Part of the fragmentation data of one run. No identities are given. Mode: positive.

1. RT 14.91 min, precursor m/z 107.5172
mz:79.022; relInt:0.08 | mz:86.007; relInt:1.00 | mz:87.004; relInt:0.37 | mz:88.953; relInt:0.11 | mz:93.022; relInt:0.12 | mz:95.012; relInt:0.25 | mz:96.009; relInt:0.10 | mz:105.026; relInt:0.11

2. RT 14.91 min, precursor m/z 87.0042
mz:77.980; relInt:0.17 | mz:84.014; relInt:0.11 | mz:87.004; relInt:1.00

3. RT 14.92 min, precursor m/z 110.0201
mz:77.999; relInt:0.08 | mz:86.006; relInt:0.10 | mz:87.004; relInt:1.00 | mz:90.948; relInt:0.02 | mz:95.012; relInt:0.05 | mz:96.009; relInt:0.67 | mz:97.011; relInt:0.02 | mz:98.015; relInt:0.03 | mz:99.013; relInt:0.35 | mz:99.948; relInt:0.04 | mz:105.015; relInt:0.08 | mz:108.018; relInt:0.03 | mz:110.020; relInt:0.04

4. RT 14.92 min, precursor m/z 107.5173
mz:79.011; relInt:0.20 | mz:86.007; relInt:0.39 | mz:88.956; relInt:0.20 | mz:95.012; relInt:1.00 | mz:96.007; relInt:0.43 | mz:97.956; relInt:0.22 | mz:104.015; relInt:0.42 | mz:104.038; relInt:0.25

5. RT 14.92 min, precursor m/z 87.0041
mz:84.963; relInt:0.07 | mz:87.004; relInt:1.00

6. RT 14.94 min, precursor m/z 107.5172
mz:86.007; relInt:0.99 | mz:87.004; relInt:0.27 | mz:88.952; relInt:0.50 | mz:89.059; relInt:0.18 | mz:89.939; relInt:0.19 | mz:93.019; relInt:1.00 | mz:95.011; relInt:0.82 | mz:96.009; relInt:0.30 | mz:96.023; relInt:0.29 | mz:97.013; relInt:0.31 | mz:97.957; relInt:0.22 | mz:99.941; relInt:0.28

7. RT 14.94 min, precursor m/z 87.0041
mz:74.938; relInt:0.12 | mz:85.008; relInt:0.14 | mz:87.003; relInt:1.00

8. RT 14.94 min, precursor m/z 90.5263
mz:77.998; relInt:0.04 | mz:87.004; relInt:1.00 | mz:88.003; relInt:0.03 | mz:88.023; relInt:0.10

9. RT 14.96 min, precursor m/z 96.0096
mz:77.999; relInt:0.08 | mz:86.007; relInt:0.30 | mz:87.004; relInt:1.00 | mz:90.947; relInt:0.08 | mz:94.064; relInt:0.02 | mz:96.010; relInt:0.64

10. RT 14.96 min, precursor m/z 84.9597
mz:78.996; relInt:0.31 | mz:84.961; relInt:1.00

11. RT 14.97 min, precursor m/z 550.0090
mz:113.966; relInt:0.06 | mz:115.957; relInt:0.24 | mz:133.971; relInt:0.10 | mz:166.932; relInt:0.05 | mz:188.922; relInt:0.05 | mz:247.000; relInt:0.05 | mz:261.938; relInt:0.05 | mz:336.806; relInt:0.06 | mz:342.936; relInt:0.05 | mz:351.891; relInt:0.06 | mz:352.952; relInt:0.05 | mz:415.768; relInt:0.05 | mz:430.759; relInt:0.05 | mz:433.959; relInt:0.05 | mz:469.153; relInt:0.07 | mz:484.735; relInt:0.07 | mz:489.698; relInt:0.06 | mz:495.278; relInt:0.07 | mz:498.056; relInt:0.06 | mz:503.771; relInt:0.05 | mz:512.209; relInt:0.06 | mz:514.408; relInt:0.05 | mz:518.009; relInt:0.08 | mz:525.746; relInt:0.08 | mz:526.993; relInt:1.00 | mz:527.490; relInt:0.06 | mz:527.724; relInt:0.06 | mz:536.973; relInt:0.05 | mz:537.003; relInt:0.11 | mz:537.994; relInt:0.05 | mz:538.504; relInt:0.70 | mz:539.002; relInt:0.30 | mz:539.502; relInt:0.05 | mz:539.734; relInt:0.05 | mz:545.961; relInt:0.06 | mz:546.944; relInt:0.06

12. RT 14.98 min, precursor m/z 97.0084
mz:77.999; relInt:0.07 | mz:86.007; relInt:0.07 | mz:87.005; relInt:1.00 | mz:90.948; relInt:0.08 | mz:95.012; relInt:0.05

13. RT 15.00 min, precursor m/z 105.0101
mz:83.941; relInt:0.21 | mz:84.940; relInt:0.29 | mz:84.961; relInt:1.00 | mz:87.006; relInt:0.29 | mz:90.023; relInt:0.53 | mz:94.017; relInt:0.31 | mz:95.051; relInt:0.30 | mz:96.010; relInt:0.12 | mz:101.951; relInt:0.17

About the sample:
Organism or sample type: Mus musculus
Acquired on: maXis
Run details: health: autism spectrum disorder model
Data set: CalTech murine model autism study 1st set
